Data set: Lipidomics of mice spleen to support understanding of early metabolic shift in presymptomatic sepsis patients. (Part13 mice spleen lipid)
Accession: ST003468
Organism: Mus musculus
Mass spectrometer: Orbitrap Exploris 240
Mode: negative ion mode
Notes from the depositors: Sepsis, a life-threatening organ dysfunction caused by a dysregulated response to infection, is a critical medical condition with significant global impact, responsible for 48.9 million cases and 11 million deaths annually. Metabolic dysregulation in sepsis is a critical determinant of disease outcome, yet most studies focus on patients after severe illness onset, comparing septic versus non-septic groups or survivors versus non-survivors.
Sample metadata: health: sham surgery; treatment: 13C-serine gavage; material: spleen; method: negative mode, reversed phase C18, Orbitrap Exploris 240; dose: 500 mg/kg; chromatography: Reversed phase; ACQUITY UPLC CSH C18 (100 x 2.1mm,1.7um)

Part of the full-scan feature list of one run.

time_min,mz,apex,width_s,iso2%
7.87,946.577,1.6e5,11,-
7.88,878.591,1.4e6,9,17
7.88,1007.148,5.2e5,11,86
7.88,868.465,4.7e5,9,-
7.88,814.539,3.0e5,8,19
7.88,1011.130,1.9e5,9,-
7.89,896.562,7.6e5,11,16
7.89,806.495,7.3e5,10,-
7.89,863.162,4.9e5,7,67
7.89,958.533,4.2e5,11,-
7.89,773.533,3.5e5,8,17
7.89,346.018,2.1e5,22,-
7.89,229.874,2.1e5,18,-
7.89,874.482,2.1e5,8,-
7.89,492.109,1.9e5,14,-
7.89,512.166,1.8e5,20,35
7.89,796.466,1.7e5,9,-
7.90,205.840,3.0e5,16,-
7.90,936.452,2.7e5,9,-
7.91,225.897,2.0e5,15,-
7.95,764.545,1.1e6,5,12
7.95,976.132,1.6e5,5,-
7.96,1053.154,9.0e5,23,21
7.96,1092.103,5.9e5,14,-
7.96,966.102,2.1e5,5,73
7.96,1038.129,1.6e5,3,-
7.97,1091.104,3.8e5,14,-
7.98,1101.133,2.9e5,16,-
7.98,994.202,1.9e5,9,-
7.98,993.200,1.9e5,5,-
7.98,1039.131,1.8e5,5,-
7.99,1037.087,4.7e5,14,-
7.99,746.512,2.5e5,8,-
8.00,836.581,1.2e6,10,25
8.01,1026.196,1.1e6,14,-
8.01,790.538,3.6e5,10,-
8.01,995.123,3.5e5,10,108
8.01,985.211,2.9e5,9,-
8.01,1006.153,2.8e5,10,-
8.01,1103.132,2.3e5,6,-
8.01,378.918,2.1e5,10,-
8.01,372.901,2.0e5,15,-
8.02,987.211,3.9e5,6,-
8.02,931.224,1.9e5,7,-
8.03,298.047,1.0e6,6,-
8.03,953.129,8.0e5,10,69
8.03,203.074,3.9e5,14,-
8.03,390.095,3.2e5,6,-
8.03,954.329,3.1e5,3,-
8.03,998.122,3.0e5,10,-
8.03,582.068,2.4e5,6,-
8.03,1055.095,2.3e5,10,-
8.03,969.164,2.2e5,10,-
8.03,731.176,2.1e5,8,-
8.03,932.223,1.9e5,5,-
8.03,1067.208,1.9e5,10,-
8.03,226.024,1.6e5,5,-
8.03,904.610,1.6e5,8,-
8.04,304.914,9.3e5,23,-
8.04,299.043,5.9e5,8,-
8.04,976.233,5.4e5,7,-
8.04,509.119,4.7e5,10,-
8.04,440.888,3.8e5,10,-
8.04,288.936,3.7e5,12,-
8.04,1066.068,3.3e5,12,-
8.04,238.062,1.9e5,7,-
8.04,310.931,1.9e5,10,-
8.04,315.058,1.9e5,8,-
8.04,1038.207,1.6e5,8,-
8.04,502.858,1.6e5,13,-
8.05,952.281,1.3e6,3,-
8.05,507.121,1.3e6,8,-
8.05,203.087,9.5e5,16,-
8.05,1036.088,7.8e5,16,-
8.05,1068.064,4.4e5,13,61
8.05,986.212,4.2e5,7,-
8.05,1056.096,2.5e5,5,-
8.05,508.876,2.1e5,8,-
8.05,237.812,2.0e5,8,-
8.05,238.312,1.8e5,6,-
8.05,1079.110,1.8e5,10,-
8.05,1035.155,1.7e5,8,-
8.07,579.070,1.2e6,6,-
8.07,741.160,9.8e5,8,-
8.07,669.118,9.5e5,8,54
8.07,508.122,7.5e5,7,-
8.07,1063.229,5.5e5,10,99
8.07,581.068,4.9e5,7,-
8.07,729.177,3.6e5,10,-
8.07,1071.178,3.5e5,12,90
8.07,999.121,3.0e5,12,-
8.07,317.072,3.0e5,7,-
8.07,962.468,2.9e5,10,-
8.07,953.102,2.9e5,5,-
8.07,201.071,2.8e5,12,-
8.07,988.210,2.7e5,6,-
8.07,787.163,2.4e5,8,-
8.07,1028.096,2.3e5,13,-
8.07,227.493,2.3e5,6,-
8.07,759.170,2.0e5,4,-
8.07,225.032,1.9e5,8,-
8.07,1012.231,1.8e5,5,-
8.08,1020.222,1.3e6,10,-
8.08,580.070,7.5e5,7,-
8.08,1005.152,3.2e5,10,-
8.08,1100.132,2.9e5,15,-
8.08,995.196,2.9e5,14,-
8.08,1067.067,2.3e5,11,-
8.08,387.113,2.2e5,3,-
8.08,434.871,2.0e5,8,-
8.08,1089.183,1.7e5,12,-
8.09,832.511,5.7e5,8,-
8.09,937.181,3.1e5,5,64
8.09,868.185,2.4e5,4,-
8.09,1034.155,1.9e5,10,-
8.10,887.564,6.5e5,10,-
8.10,1027.196,4.3e5,13,-
8.10,895.484,3.0e5,9,-
8.10,1076.105,1.8e5,10,-
8.11,1090.104,4.7e5,16,-
8.11,1102.131,3.2e5,12,-
8.11,974.218,1.9e5,9,-
8.11,595.123,1.6e5,7,-
8.12,750.132,5.8e5,7,-
8.12,833.514,3.3e5,10,-
8.12,1094.100,2.8e5,16,-
8.12,1039.127,1.9e5,9,-
8.12,795.141,1.8e5,6,-
8.12,227.495,1.6e5,6,-
8.13,894.481,3.9e5,12,-
8.13,672.100,3.4e5,8,-
8.13,840.574,2.3e5,9,-
8.13,656.085,1.9e5,8,-
8.14,927.562,2.9e5,9,-
8.14,866.595,2.8e5,8,-
8.14,918.206,2.4e5,8,-
8.15,745.207,3.4e5,8,-
8.15,736.548,2.6e5,8,-
8.15,920.206,2.0e5,7,-
8.15,813.126,1.8e5,8,-
8.16,745.049,4.0e5,8,-
8.16,976.129,2.0e5,8,-
8.17,744.051,5.0e5,6,-
8.17,796.598,4.5e5,8,-
8.17,864.602,3.3e5,8,-
8.17,983.089,3.2e5,7,-
8.17,745.067,2.8e5,5,-
8.17,820.174,2.4e5,8,-
8.17,995.548,2.0e5,5,-
8.18,865.592,6.5e5,8,-
8.18,960.051,4.1e5,6,44
8.18,790.560,3.9e5,10,-
8.18,811.127,3.8e5,8,-
8.18,958.053,3.5e5,6,-
8.18,673.097,3.0e5,8,-
8.18,920.082,2.7e5,5,-
8.18,787.575,2.1e5,10,-
8.18,969.087,1.8e5,8,-
8.20,653.088,5.9e5,10,58
8.20,859.185,5.7e5,10,85
8.20,671.099,5.7e5,8,-
8.20,743.069,4.1e5,10,-
8.20,839.185,3.0e5,12,-
8.20,982.089,2.9e5,6,-
8.20,782.494,2.5e5,8,-
8.20,970.083,1.9e5,5,-
8.21,862.596,1.4e6,10,-
8.21,899.183,1.3e6,10,-
8.21,930.112,3.7e5,6,-
8.21,897.565,2.1e5,6,-
8.21,984.087,2.1e5,7,-
8.21,877.214,1.6e5,15,-
8.22,854.591,1.1e6,9,15
8.22,892.171,5.5e5,11,-
8.22,830.583,5.4e5,12,-
8.22,790.538,3.1e5,5,-
8.22,791.563,2.5e5,7,-
8.22,878.550,2.5e5,8,-
8.22,959.056,2.4e5,6,-
8.22,919.207,1.6e5,8,-
8.22,930.584,1.6e5,6,-
8.25,879.194,1.1e6,8,64
8.25,958.534,1.9e5,10,-
8.25,1057.042,1.7e5,7,-
8.26,1102.053,1.8e5,5,-
8.26,1055.041,1.7e5,7,-
8.27,902.113,1.0e6,7,-
8.27,892.085,8.0e5,8,-
8.27,894.083,6.8e5,9,-
8.27,904.106,6.2e5,7,-
8.27,896.081,3.1e5,7,-
8.27,1145.093,2.0e5,8,-
8.28,445.084,4.8e5,5,19
8.28,757.191,4.6e5,7,60
8.28,713.145,2.4e5,11,40
8.28,1056.045,2.2e5,6,-
8.28,892.442,1.8e5,7,-
8.29,595.099,6.6e5,8,38
8.29,944.457,4.9e5,9,17
8.29,1087.128,4.7e5,8,33
8.29,1085.128,4.1e5,10,-
8.29,878.121,3.2e5,8,44
8.29,1131.133,2.4e5,6,81
8.29,830.474,1.9e5,11,-
8.30,814.500,1.5e6,9,14
8.30,876.470,8.9e5,9,18
8.30,793.169,6.7e5,7,89
8.30,820.188,5.2e5,7,58
8.30,636.278,3.4e5,7,-
8.30,967.173,2.7e5,8,79
8.30,804.470,2.5e5,8,45
8.30,1006.428,2.3e5,7,-
8.30,1494.033,1.6e5,6,-
8.30,866.456,1.6e5,8,-
8.31,903.108,5.2e5,7,-
8.31,893.087,4.6e5,10,-
8.31,882.487,3.8e5,8,-
8.31,877.118,3.1e5,9,-
8.31,895.083,2.9e5,10,-
8.31,829.193,2.2e5,8,60
8.31,882.056,1.6e5,8,-
8.31,1074.417,1.6e5,7,-
8.33,937.181,8.0e5,7,74
8.33,844.475,2.3e5,12,-
8.33,1012.445,1.9e5,9,-
8.33,831.485,1.8e5,8,-
8.33,884.053,1.7e5,10,-
8.34,1005.165,2.0e5,8,-
8.36,836.581,3.0e5,15,23
8.36,568.495,2.5e5,8,-
8.36,899.564,2.0e5,8,-
8.37,1007.149,3.9e5,10,66
8.37,929.132,3.4e5,10,-
8.38,931.134,4.1e5,10,-
8.38,930.132,3.3e5,9,-
8.38,803.104,2.3e5,16,68
8.40,992.072,3.5e5,8,76
8.40,982.042,1.8e5,7,107
8.41,871.570,2.2e5,9,-
8.42,817.157,6.4e5,11,61
8.42,933.129,2.4e5,9,-
8.43,776.522,3.0e5,9,18
8.45,727.108,3.5e5,9,53
8.46,803.196,2.0e5,12,67
8.46,257.819,1.9e5,39,-
8.48,812.543,1.3e6,9,15
8.48,840.575,6.1e5,11,17
8.48,790.536,4.9e5,9,17
8.48,836.542,4.0e5,10,19
8.48,494.106,2.2e5,26,-
8.49,762.565,4.1e5,26,12
8.49,808.510,2.0e5,9,-
8.49,957.119,1.8e5,9,-
8.51,953.122,7.1e5,10,83
8.51,840.515,3.5e5,13,14
8.51,863.162,2.8e5,9,68
8.51,935.112,1.9e5,13,72
8.52,221.842,5.3e5,44,-
8.52,1107.980,3.8e5,17,64
8.52,1118.009,3.3e5,9,46
8.52,1116.011,2.9e5,8,-
8.52,1105.982,2.8e5,18,-
8.52,902.484,2.1e5,13,21
8.53,1097.086,4.3e5,9,92
8.54,219.845,7.9e5,47,-
8.59,207.837,4.4e5,42,-
8.59,205.840,4.3e5,40,-
8.59,255.822,2.1e5,39,-
8.63,722.513,2.9e5,10,11
8.63,786.566,1.6e5,11,-
8.64,880.567,4.5e5,9,14
8.64,942.538,2.6e5,10,-
8.68,1024.089,1.8e5,16,-
8.68,1023.090,1.7e5,17,-
8.69,949.181,4.3e5,11,-
8.69,567.088,2.9e5,9,31
8.69,835.188,2.5e5,13,-
8.69,521.082,2.0e5,9,29
8.69,968.084,1.8e5,9,106
8.70,743.139,1.1e6,13,58
8.70,1026.071,3.5e5,9,97
8.71,748.528,1.0e6,10,15
8.71,1007.146,3.2e5,10,60
8.71,242.943,3.0e5,47,-
8.71,801.126,2.4e5,14,60
8.72,947.181,6.3e5,11,-
8.72,834.190,2.9e5,11,-
8.72,896.187,1.8e5,11,75
8.73,870.166,2.3e5,11,-
8.76,833.189,3.8e5,11,-
8.76,871.163,3.0e5,11,-
8.76,1037.096,2.2e5,12,-
8.77,869.165,2.8e5,11,-
8.77,341.049,2.7e5,48,-
8.78,217.866,2.6e5,47,-
8.78,709.551,2.5e5,10,-
8.78,229.920,2.2e5,42,-
8.79,231.917,1.6e5,43,-
8.80,879.194,2.1e5,12,78
8.80,891.176,2.0e5,11,-
8.80,892.176,1.9e5,13,-
8.80,263.889,1.6e5,38,-
8.81,778.560,5.2e5,11,15
8.81,215.868,4.1e5,42,-
8.81,261.892,2.5e5,41,-
8.82,816.576,4.8e5,10,14
8.83,764.523,4.7e5,15,-
8.83,913.581,4.0e5,9,20
8.83,968.554,3.5e5,11,17
8.83,766.537,2.4e5,10,-
8.83,1036.541,2.1e5,10,18
8.85,974.570,1.8e5,10,-
8.87,906.583,5.8e5,11,19
8.87,740.523,4.6e5,10,16
8.89,492.109,2.1e5,47,-
8.91,502.138,3.8e5,22,58
8.91,512.166,2.4e5,42,-
8.91,929.131,1.9e5,8,101
8.92,798.544,2.9e5,9,-
8.92,494.245,1.6e5,43,-
8.93,893.154,8.7e5,9,80
8.93,803.105,4.6e5,8,68
8.93,1148.122,2.1e5,8,90
8.94,996.079,5.6e5,12,52
8.94,1131.133,4.8e5,8,96
8.94,982.427,3.0e5,9,-
8.94,421.226,2.6e5,9,-
8.94,806.474,2.5e5,10,-
8.95,867.435,2.3e5,9,-
8.95,842.459,2.0e5,9,-
8.97,995.077,5.5e5,10,-
8.97,884.487,3.9e5,8,-
8.97,864.612,2.8e5,11,17
8.97,988.443,2.2e5,10,-
8.97,1468.013,2.2e5,6,52
8.97,836.494,1.9e5,9,32
8.98,852.470,1.4e6,10,15
8.98,1090.124,8.9e5,11,-
8.98,1013.088,6.8e5,9,90
8.98,920.457,6.4e5,10,16
8.98,1446.033,6.1e5,7,41
8.98,856.494,1.7e5,9,-
8.98,910.436,1.6e5,9,43
8.98,955.229,1.6e5,23,-
8.99,820.479,3.5e5,9,19
8.99,780.471,3.3e5,10,40
8.99,981.427,1.8e5,9,-
8.99,1041.078,1.7e5,8,98
9.00,858.486,5.6e5,10,-
9.00,868.442,2.2e5,9,-
9.00,922.577,1.6e5,12,-
9.01,491.359,2.4e5,18,-
9.02,856.602,3.4e5,11,-
9.03,970.203,5.9e5,8,84
9.03,843.584,2.3e5,9,-
9.03,946.578,2.0e5,7,-
9.04,1021.199,9.6e5,8,86
9.04,863.162,3.4e5,10,-
9.04,507.121,2.2e5,9,30
9.05,943.184,8.7e5,7,103
9.05,864.163,3.1e5,8,49
9.05,655.068,2.6e5,9,45
9.05,933.204,2.2e5,7,104
9.06,1006.123,7.6e5,7,-
9.06,461.116,5.4e5,11,25
9.06,890.198,5.3e5,9,54
9.06,982.117,3.8e5,10,-
9.06,1009.123,3.0e5,8,-
9.06,977.172,2.8e5,7,66
9.06,1456.073,2.6e5,8,50
9.06,745.117,2.4e5,8,62
9.06,935.112,2.1e5,12,-
9.06,937.110,2.1e5,11,30
9.06,595.099,2.0e5,7,-
9.07,889.196,5.5e5,9,-
9.07,981.116,3.7e5,11,-
9.07,936.112,2.1e5,10,-
9.10,1007.123,6.9e5,7,-
9.10,249.978,6.8e5,9,-
9.10,752.522,6.3e5,9,17
9.10,667.140,4.2e5,10,43
9.10,207.976,2.7e5,44,-
9.10,231.932,1.9e5,39,-
9.10,522.195,1.7e5,28,-
9.11,221.025,7.4e5,48,-
9.11,984.115,2.2e5,10,-
9.12,816.515,5.8e5,16,-
9.12,802.126,4.8e5,8,35
9.12,878.486,3.7e5,16,-
9.12,203.087,2.3e5,22,-
9.12,946.473,1.7e5,17,-
9.13,768.531,8.9e5,12,-
9.13,976.505,5.5e5,13,-
9.13,914.533,5.4e5,13,17
9.13,801.126,5.4e5,8,-
9.13,1072.167,4.7e5,12,65
9.13,830.522,4.1e5,12,-
9.13,795.550,3.6e5,30,-
9.13,766.539,3.3e5,10,-
9.13,862.519,3.1e5,13,-
